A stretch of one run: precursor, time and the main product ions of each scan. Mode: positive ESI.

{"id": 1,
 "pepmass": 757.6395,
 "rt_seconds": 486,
 "mz": [631.5703, 149.1294, 163.1445, 123.1150, 135.1138, 177.1611, 203.1743, 632.5704, 109.0984, 217.1886, 191.1759, 649.5775, 189.1585, 107.0842],
 "I": [100, 85, 73, 55, 51, 46, 43, 43, 41, 36, 35, 34, 32, 27]}

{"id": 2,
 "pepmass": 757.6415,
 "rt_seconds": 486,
 "mz": [631.5707, 149.1297, 163.1443, 109.0992, 632.5701, 123.1141, 135.1141, 177.1592, 121.0993, 649.5787, 189.1595, 217.1896, 137.1293, 107.0829],
 "I": [100, 91, 72, 57, 53, 53, 49, 48, 45, 44, 43, 40, 33, 31]}

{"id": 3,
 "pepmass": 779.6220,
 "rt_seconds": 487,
 "mz": [779.6219, 777.6111, 355.2577, 309.2504, 373.2684, 180.0989, 437.1833, 181.0986, 391.2367, 259.1624, 337.2467, 389.2511, 325.2448, 392.2423],
 "I": [100, 8, 5, 3, 3, 3, 3, 2, 2, 2, 2, 1, 1, 1]}

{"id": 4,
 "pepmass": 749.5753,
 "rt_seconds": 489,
 "mz": [749.5770, 437.1826, 747.5504, 747.5854, 413.2676, 293.1760, 126.0857, 168.0989, 180.0993, 427.2409, 225.1043, 255.2063, 335.2143, 747.4973],
 "I": [100, 11, 7, 5, 5, 4, 4, 4, 4, 4, 4, 3, 3, 3]}

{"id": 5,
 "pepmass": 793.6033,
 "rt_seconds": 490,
 "mz": [793.6032, 791.5883, 180.0952, 437.1788, 379.2710, 155.0695, 309.1429, 775.5823, 438.1901, 790.5502, 82.0711, 499.2984, 294.1882, 205.0947],
 "I": [100, 33, 17, 14, 9, 8, 7, 7, 6, 6, 6, 6, 6, 6]}

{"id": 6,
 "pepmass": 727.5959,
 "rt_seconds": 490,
 "mz": [337.2267, 619.5397, 338.2297, 335.2118, 413.2580, 189.1792, 411.2442, 180.0976, 168.0970, 257.2171, 147.1103, 203.1728, 149.1256, 382.2342],
 "I": [100, 33, 28, 21, 21, 20, 20, 18, 17, 17, 16, 15, 14, 14]}

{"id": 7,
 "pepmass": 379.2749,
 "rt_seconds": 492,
 "mz": [379.2724, 147.1130, 180.0960, 219.1354, 107.0844, 173.0873, 155.0675, 277.1362, 150.0908, 328.0434, 271.1890, 363.1744, 201.1328, 167.0870],
 "I": [100, 28, 28, 19, 18, 18, 17, 14, 14, 14, 14, 14, 13, 13]}

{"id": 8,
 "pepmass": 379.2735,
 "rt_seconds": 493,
 "mz": [379.2719, 133.1021, 159.1107, 147.0790, 341.2823, 377.2221, 169.1055, 337.1673, 107.0804, 159.0863, 131.0808, 299.1893, 223.1395, 138.0659],
 "I": [100, 30, 22, 18, 18, 16, 16, 16, 15, 15, 15, 14, 14, 13]}

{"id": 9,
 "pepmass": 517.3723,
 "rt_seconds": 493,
 "mz": [517.3726, 487.3662, 515.3520, 488.3781, 135.1156, 107.0444, 163.1400, 108.0875, 161.1271, 432.2417, 187.1185, 501.2910, 514.3535, 229.1145],
 "I": [100, 15, 13, 12, 7, 7, 6, 6, 6, 6, 5, 5, 5, 5]}

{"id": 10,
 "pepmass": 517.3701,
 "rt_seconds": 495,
 "mz": [517.3745, 515.3483, 487.3626, 515.3039, 135.1137, 449.2363, 245.1422, 180.0974, 183.1190, 209.1155, 95.0824, 301.0758, 356.2531, 427.2072],
 "I": [100, 28, 23, 18, 16, 15, 13, 12, 10, 10, 9, 9, 9, 9]}

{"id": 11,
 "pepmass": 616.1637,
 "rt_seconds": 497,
 "mz": [616.1618, 180.0975, 557.1497, 315.1607, 614.1733, 202.0784, 558.1511, 155.0668, 498.1390, 257.1115, 273.1785, 235.1810, 327.1678, 147.1154],
 "I": [100, 47, 45, 36, 18, 17, 17, 16, 15, 14, 14, 13, 13, 13]}

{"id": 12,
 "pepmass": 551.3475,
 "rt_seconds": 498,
 "mz": [180.0974, 136.1085, 259.1749, 181.0987, 426.2663, 260.1778, 301.1833, 126.0886, 124.0729, 137.1127, 305.1795, 300.1756, 427.2684, 302.1830],
 "I": [100, 60, 35, 15, 12, 9, 6, 6, 6, 5, 5, 4, 4, 4]}

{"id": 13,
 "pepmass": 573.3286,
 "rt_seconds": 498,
 "mz": [315.1610, 202.0800, 327.1636, 573.3281, 146.0555, 281.1562, 316.1619, 313.1424, 148.0685, 571.2947, 162.1057, 202.1098, 323.1712, 293.1799],
 "I": [100, 79, 44, 38, 30, 21, 18, 15, 15, 14, 13, 12, 12, 11]}

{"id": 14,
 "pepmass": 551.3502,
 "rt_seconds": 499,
 "mz": [180.0983, 136.1091, 259.1748, 181.1023, 426.2659, 260.1780, 124.0717, 301.1847, 137.1121, 134.0972, 126.0891, 427.2693, 121.0864, 305.1833],
 "I": [100, 69, 49, 11, 11, 10, 9, 8, 7, 5, 5, 5, 4, 4]}

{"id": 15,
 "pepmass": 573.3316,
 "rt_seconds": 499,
 "mz": [315.1620, 202.0788, 573.3317, 327.1582, 148.0703, 316.1658, 146.0554, 168.0972, 203.0833, 328.1668, 281.1559, 180.0979, 448.2472, 136.1081],
 "I": [100, 77, 34, 25, 22, 19, 17, 13, 12, 12, 10, 10, 9, 8]}

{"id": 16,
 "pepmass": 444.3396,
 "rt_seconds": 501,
 "mz": [444.3371, 142.1199, 124.1095, 238.1405, 180.0970, 239.1446, 143.1236, 125.1140, 151.0723, 165.0823, 150.0900, 191.1089, 168.0957, 159.1150],
 "I": [100, 73, 30, 20, 14, 12, 11, 7, 7, 6, 5, 5, 5, 5]}

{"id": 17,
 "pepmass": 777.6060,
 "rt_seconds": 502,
 "mz": [777.6095, 775.5944, 689.5554, 385.2318, 387.2401, 180.0953, 775.4948, 358.2702, 371.2509, 386.2561, 155.0665, 120.0775, 357.2720, 347.2481],
 "I": [100, 13, 2, 2, 2, 2, 1, 1, 1, 1, 1, 1, 1, 1]}

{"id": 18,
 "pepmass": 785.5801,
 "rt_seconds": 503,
 "mz": [357.2751, 358.2760, 339.2618, 375.2825, 359.2782, 195.1342, 215.1750, 321.2514, 243.2057, 340.2649, 221.1486, 247.1636, 175.1444, 275.1946],
 "I": [100, 42, 12, 5, 5, 4, 4, 4, 4, 3, 3, 3, 3, 2]}

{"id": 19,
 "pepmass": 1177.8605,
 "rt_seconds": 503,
 "mz": [357.2747, 358.2761, 375.2826, 785.5786, 339.2620, 786.5807, 376.2856, 359.2780, 393.2916, 767.5674, 787.5849, 340.2636],
 "I": [100, 36, 24, 19, 7, 7, 6, 5, 3, 3, 2, 2]}

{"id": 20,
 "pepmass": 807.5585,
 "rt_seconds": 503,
 "mz": [415.2744, 416.2772, 433.2845, 413.2589, 357.2711, 417.2790, 434.2871, 358.2750, 414.2623],
 "I": [100, 28, 12, 8, 7, 4, 3, 3, 2]}

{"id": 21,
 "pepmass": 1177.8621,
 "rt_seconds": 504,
 "mz": [357.2748, 358.2761, 375.2825, 785.5798, 339.2619, 786.5818, 376.2851, 359.2783, 767.5674, 340.2660, 393.2921],
 "I": [100, 35, 19, 14, 8, 6, 5, 4, 3, 3, 2]}

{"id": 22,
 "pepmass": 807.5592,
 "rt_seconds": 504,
 "mz": [415.2746, 416.2774, 413.2581, 433.2847, 357.2709, 417.2803, 414.2614, 434.2878, 358.2754],
 "I": [100, 27, 15, 11, 8, 5, 5, 3, 3]}

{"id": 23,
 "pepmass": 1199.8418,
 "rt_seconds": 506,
 "mz": [415.2729, 413.2572, 416.2782, 414.2614, 807.5540, 433.2834, 808.5690, 805.5336, 155.0672, 434.2862, 809.5665, 173.0784, 417.2813, 111.0443],
 "I": [100, 77, 33, 22, 14, 11, 10, 8, 8, 7, 5, 4, 3, 3]}

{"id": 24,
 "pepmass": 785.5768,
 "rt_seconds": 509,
 "mz": [357.2718, 358.2747, 355.2564, 373.2672, 339.2609, 356.2585, 359.2777, 374.2732, 375.2818, 337.2470, 321.2479, 221.1496, 243.2052, 175.1447],
 "I": [100, 26, 15, 14, 10, 5, 5, 4, 4, 4, 3, 3, 3, 3]}

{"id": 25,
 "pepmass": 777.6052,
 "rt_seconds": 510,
 "mz": [777.6068, 775.5915, 357.2720, 355.2540, 319.2430, 389.2285, 137.0562, 345.1974, 180.0964, 365.2470, 459.3305, 437.1744, 283.1649, 373.2580],
 "I": [100, 19, 5, 4, 3, 3, 3, 3, 3, 3, 2, 2, 2, 2]}

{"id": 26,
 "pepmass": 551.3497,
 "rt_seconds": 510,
 "mz": [180.0986, 136.1093, 259.1749, 181.1010, 426.2667, 260.1763, 305.1790, 301.1834, 137.1121, 126.0897, 261.1898],
 "I": [100, 26, 16, 12, 5, 3, 3, 3, 3, 2, 2]}

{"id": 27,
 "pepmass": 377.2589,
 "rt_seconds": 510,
 "mz": [377.2595, 357.2724, 147.1128, 149.1292, 135.1147, 161.1298, 133.0989, 119.0822, 121.0974, 215.1752, 358.2744, 201.1577, 105.0673, 107.0832],
 "I": [100, 91, 60, 58, 56, 42, 41, 37, 37, 34, 33, 32, 31, 29]}

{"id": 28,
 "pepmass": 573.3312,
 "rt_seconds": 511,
 "mz": [315.1607, 202.0790, 327.1617, 148.0700, 316.1660, 573.3322, 203.0818, 146.0560, 281.1573, 328.1653, 283.1754, 323.1580, 136.1084, 147.0591],
 "I": [100, 98, 56, 40, 20, 19, 16, 15, 11, 10, 10, 6, 4, 4]}

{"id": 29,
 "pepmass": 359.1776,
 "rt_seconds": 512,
 "mz": [357.2719, 215.1759, 147.1141, 149.1301, 161.1297, 135.1131, 133.0998, 119.0832, 121.0998, 359.1771, 107.0839, 201.1578, 247.1636, 163.1467],
 "I": [100, 94, 87, 85, 79, 70, 66, 63, 58, 56, 56, 54, 53, 52]}

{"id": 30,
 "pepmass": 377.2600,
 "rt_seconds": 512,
 "mz": [357.2730, 377.2603, 107.0832, 147.1151, 149.1300, 135.1148, 215.1750, 133.0986, 161.1291, 105.0688, 159.1110, 121.0999, 201.1623, 339.2576],
 "I": [100, 55, 49, 49, 47, 46, 40, 36, 30, 28, 27, 23, 19, 19]}

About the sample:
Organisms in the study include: Homo sapiens, Rattus norvegicus
Mass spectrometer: maXis
Preparation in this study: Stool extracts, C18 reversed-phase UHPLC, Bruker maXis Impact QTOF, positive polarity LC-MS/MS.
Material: stool
Method: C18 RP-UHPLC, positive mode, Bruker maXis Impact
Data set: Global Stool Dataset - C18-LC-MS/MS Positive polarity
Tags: Stool
Accession: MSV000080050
